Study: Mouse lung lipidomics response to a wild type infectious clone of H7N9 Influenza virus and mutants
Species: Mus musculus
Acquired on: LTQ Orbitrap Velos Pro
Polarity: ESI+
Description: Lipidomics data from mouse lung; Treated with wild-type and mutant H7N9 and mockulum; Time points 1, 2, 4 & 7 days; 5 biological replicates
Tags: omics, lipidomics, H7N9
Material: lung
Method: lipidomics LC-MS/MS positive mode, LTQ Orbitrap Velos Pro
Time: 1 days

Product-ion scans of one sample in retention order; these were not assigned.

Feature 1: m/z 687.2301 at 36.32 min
195.091 = 104, 250.035 = 106, 325.223 = 70, 341.253 = 76, 343.060 = 138, 344.074 = 81, 355.095 = 145, 356.136 = 166, 357.115 = 91, 371.121 = 70, 373.271 = 69, 386.940 = 77, 387.811 = 71, 429.114 = 226, 430.114 = 534, 431.058 = 475, 432.091 = 999, 445.346 = 72, 588.490 = 73, 589.599 = 513, 613.388 = 92, 627.399 = 87, 628.549 = 101, 629.563 = 76, 641.647 = 65, 668.606 = 203, 669.565 = 625, 670.619 = 146

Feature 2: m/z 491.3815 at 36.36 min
403.051 = 87, 445.293 = 135, 446.318 = 999, 447.059 = 46, 473.486 = 123

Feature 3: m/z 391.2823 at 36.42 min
71.098 = 121, 113.049 = 356, 148.934 = 966, 166.984 = 196, 260.919 = 231, 279.108 = 999, 373.406 = 91

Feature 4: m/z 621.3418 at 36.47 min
161.061 = 50, 225.054 = 164, 229.117 = 76, 239.067 = 163, 335.234 = 48, 337.212 = 145, 351.235 = 41, 415.227 = 999, 509.230 = 94, 565.349 = 371

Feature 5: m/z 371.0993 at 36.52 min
116.967 = 380, 195.035 = 999, 268.948 = 85, 285.008 = 155

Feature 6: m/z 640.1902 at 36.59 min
281.052 = 999, 297.051 = 879, 298.283 = 102, 299.073 = 232, 355.164 = 450, 371.055 = 187, 373.072 = 189, 455.454 = 140, 576.655 = 93, 577.530 = 77, 579.464 = 46, 581.467 = 43, 582.340 = 158, 583.409 = 444, 584.384 = 118, 593.866 = 61, 595.046 = 703, 604.700 = 44, 621.595 = 92, 622.500 = 250, 623.560 = 67

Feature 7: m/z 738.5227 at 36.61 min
183.994 = 134, 198.935 = 297, 301.361 = 114, 313.212 = 171, 364.289 = 235, 375.307 = 931, 378.169 = 149, 420.266 = 129, 446.273 = 113, 549.507 = 115, 552.917 = 105, 553.589 = 364, 566.589 = 235, 597.575 = 999, 598.576 = 99, 602.492 = 217, 614.717 = 111, 639.448 = 240, 640.445 = 170, 657.688 = 150, 664.628 = 104, 675.487 = 163, 678.538 = 101, 682.403 = 132, 693.519 = 275, 703.408 = 166, 720.654 = 797, 729.969 = 101

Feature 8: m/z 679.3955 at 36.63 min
105.070 = 52, 133.911 = 48, 184.072 = 135, 185.077 = 77, 224.894 = 52, 225.066 = 163, 229.097 = 102, 239.082 = 141, 273.120 = 41, 351.201 = 47, 415.175 = 289, 466.379 = 41, 471.138 = 50, 496.553 = 47, 532.298 = 43, 621.343 = 999, 654.337 = 55, 658.331 = 47

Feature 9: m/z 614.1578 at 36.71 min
281.026 = 214, 282.034 = 67, 282.993 = 225, 297.039 = 224, 298.117 = 91, 299.131 = 289, 301.056 = 78, 355.081 = 87, 357.092 = 243, 358.123 = 99, 359.065 = 163, 371.237 = 58, 372.953 = 69, 375.127 = 60, 551.454 = 98, 568.573 = 49, 569.424 = 55, 579.527 = 68, 595.549 = 123, 596.656 = 633, 597.378 = 999

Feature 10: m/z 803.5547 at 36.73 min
203.097 = 82, 204.162 = 53, 219.131 = 999, 220.131 = 799, 221.157 = 189, 562.279 = 40, 618.516 = 112, 698.308 = 95, 729.673 = 58, 730.521 = 104, 754.490 = 201, 785.937 = 245, 786.621 = 530

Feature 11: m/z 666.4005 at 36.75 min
215.141 = 44, 223.050 = 68, 271.204 = 78, 279.113 = 98, 335.176 = 93, 433.151 = 87, 453.120 = 112, 509.182 = 462, 565.245 = 106, 621.306 = 999

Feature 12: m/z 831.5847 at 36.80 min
184.099 = 57, 203.155 = 86, 204.133 = 73, 219.126 = 999, 220.125 = 679, 221.203 = 109, 571.572 = 42, 637.405 = 134, 645.587 = 48, 646.628 = 136, 744.514 = 46, 771.803 = 64, 786.621 = 51, 813.698 = 44

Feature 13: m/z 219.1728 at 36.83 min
113.117 = 71, 121.164 = 44, 130.119 = 50, 133.002 = 90, 135.123 = 165, 145.170 = 590, 149.082 = 183, 151.109 = 49, 159.048 = 118, 161.171 = 146, 173.157 = 46, 177.123 = 227, 178.223 = 42, 187.136 = 137, 201.110 = 643, 202.016 = 241, 203.128 = 999, 203.777 = 66

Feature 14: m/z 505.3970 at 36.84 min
221.131 = 85, 241.200 = 56, 281.135 = 142, 282.040 = 108, 283.134 = 181, 284.092 = 56, 297.252 = 56, 317.269 = 61, 319.295 = 62, 329.910 = 57, 351.359 = 125, 370.269 = 56, 389.456 = 53, 391.275 = 91, 415.262 = 116, 417.146 = 92, 442.311 = 150, 445.333 = 135, 446.321 = 97, 447.351 = 125, 448.479 = 99, 459.378 = 75, 460.287 = 622, 469.486 = 87, 486.517 = 54, 487.422 = 999, 488.480 = 579, 489.290 = 256

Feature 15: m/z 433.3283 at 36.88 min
85.093 = 210, 99.098 = 110, 127.045 = 427, 141.077 = 530, 148.962 = 209, 275.076 = 999, 289.106 = 851, 293.140 = 131, 307.155 = 137

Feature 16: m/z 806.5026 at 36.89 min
152.006 = 89, 184.072 = 109, 219.173 = 61, 241.155 = 68, 370.172 = 300, 588.338 = 195, 806.504 = 999

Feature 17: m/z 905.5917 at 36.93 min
283.000 = 42, 599.576 = 230, 600.575 = 999, 645.555 = 220

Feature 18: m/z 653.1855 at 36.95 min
155.102 = 47, 181.177 = 61, 195.038 = 57, 239.109 = 50, 311.314 = 82, 312.384 = 55, 341.327 = 116, 369.232 = 66, 371.382 = 73, 383.290 = 64, 391.111 = 306, 417.363 = 102, 447.291 = 999, 468.335 = 137, 561.284 = 49, 571.609 = 60, 577.362 = 65, 589.608 = 150, 590.609 = 191, 595.617 = 48, 597.305 = 220, 607.473 = 62, 608.550 = 110, 617.617 = 53, 634.603 = 176, 635.561 = 323, 636.464 = 154, 644.565 = 48

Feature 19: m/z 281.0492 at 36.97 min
123.093 = 72, 153.111 = 46, 169.119 = 44, 221.185 = 147, 223.126 = 56, 225.284 = 49, 235.220 = 151, 239.237 = 74, 245.276 = 211, 262.155 = 76, 263.193 = 999, 264.188 = 82

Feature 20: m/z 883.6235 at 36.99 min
100.112 = 120, 219.172 = 51, 265.006 = 46, 283.017 = 999, 284.021 = 310, 285.021 = 186, 313.272 = 89, 314.275 = 54, 446.158 = 54, 601.503 = 91, 622.489 = 48, 623.487 = 141

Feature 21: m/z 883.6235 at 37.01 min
282.938 = 147, 283.948 = 53, 601.589 = 76, 621.574 = 211, 622.639 = 297, 623.538 = 999, 641.574 = 45, 664.404 = 62, 665.427 = 77, 796.637 = 53, 823.693 = 43, 842.489 = 46, 865.638 = 50

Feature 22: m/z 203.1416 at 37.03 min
85.059 = 50, 99.111 = 52, 114.031 = 60, 116.026 = 48, 119.028 = 125, 123.162 = 115, 129.043 = 45, 131.943 = 42, 141.133 = 124, 143.108 = 681, 144.135 = 50, 145.150 = 69, 147.174 = 79, 157.107 = 180, 160.041 = 77, 161.087 = 278, 162.072 = 999, 174.005 = 45, 175.105 = 380, 185.128 = 741, 186.176 = 187, 188.240 = 99, 193.037 = 618, 194.071 = 224

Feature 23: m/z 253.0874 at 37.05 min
123.158 = 45, 149.121 = 41, 151.166 = 82, 169.121 = 63, 177.152 = 62, 179.216 = 78, 193.131 = 166, 195.015 = 763, 195.976 = 67, 197.202 = 115, 207.234 = 131, 211.012 = 808, 212.042 = 41, 217.221 = 184, 225.090 = 67, 235.221 = 999

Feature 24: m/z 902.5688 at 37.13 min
91.025 = 54, 170.214 = 52, 234.017 = 63, 245.884 = 66, 268.037 = 57, 286.988 = 999, 299.148 = 52, 324.062 = 64, 394.279 = 63, 492.149 = 58, 589.883 = 60, 651.119 = 66, 815.456 = 147, 898.359 = 54

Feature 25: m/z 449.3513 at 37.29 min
85.102 = 390, 141.059 = 732, 142.078 = 646, 143.121 = 161, 148.954 = 46, 150.082 = 52, 166.991 = 95, 167.990 = 49, 289.231 = 263, 290.154 = 557, 291.129 = 552, 307.157 = 251, 308.174 = 814, 309.180 = 999, 313.283 = 321, 389.395 = 57, 393.198 = 113, 404.015 = 154, 431.269 = 444, 432.338 = 89, 433.138 = 214

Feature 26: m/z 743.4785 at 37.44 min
194.948 = 984, 549.530 = 793, 571.534 = 999, 589.605 = 98

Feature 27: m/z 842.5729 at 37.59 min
549.652 = 100, 624.506 = 51, 625.674 = 210, 655.650 = 59, 656.734 = 176, 657.616 = 999, 782.607 = 45, 823.791 = 49, 824.691 = 94

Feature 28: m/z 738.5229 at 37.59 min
184.070 = 159, 185.015 = 193, 211.177 = 176, 239.095 = 169, 265.331 = 314, 320.388 = 180, 326.089 = 182, 353.207 = 182, 456.345 = 249, 476.463 = 536, 481.307 = 296, 482.341 = 195, 485.905 = 237, 488.575 = 203, 529.392 = 220, 553.568 = 529, 566.641 = 589, 597.630 = 635, 601.642 = 176, 602.709 = 955, 640.948 = 495, 675.718 = 999, 678.404 = 218, 694.310 = 344, 707.056 = 255, 720.516 = 856, 721.671 = 435, 722.329 = 221

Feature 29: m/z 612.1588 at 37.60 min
149.044 = 56, 221.082 = 72, 223.062 = 498, 225.042 = 158, 281.050 = 635, 285.008 = 119, 287.006 = 55, 297.080 = 80, 299.060 = 847, 355.068 = 999, 356.069 = 101, 357.067 = 237, 402.981 = 42

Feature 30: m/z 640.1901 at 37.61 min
281.044 = 875, 283.061 = 58, 296.958 = 999, 298.979 = 268, 341.303 = 60, 355.026 = 482, 370.979 = 200, 373.044 = 266, 395.334 = 52, 455.486 = 251, 509.527 = 52, 541.464 = 61, 542.458 = 49, 551.297 = 59, 559.573 = 90, 576.565 = 72, 577.472 = 191, 579.542 = 68, 581.444 = 156, 582.475 = 110, 583.316 = 141, 594.948 = 741, 595.638 = 102, 603.638 = 74, 604.673 = 60, 621.386 = 259, 622.426 = 389, 623.429 = 83
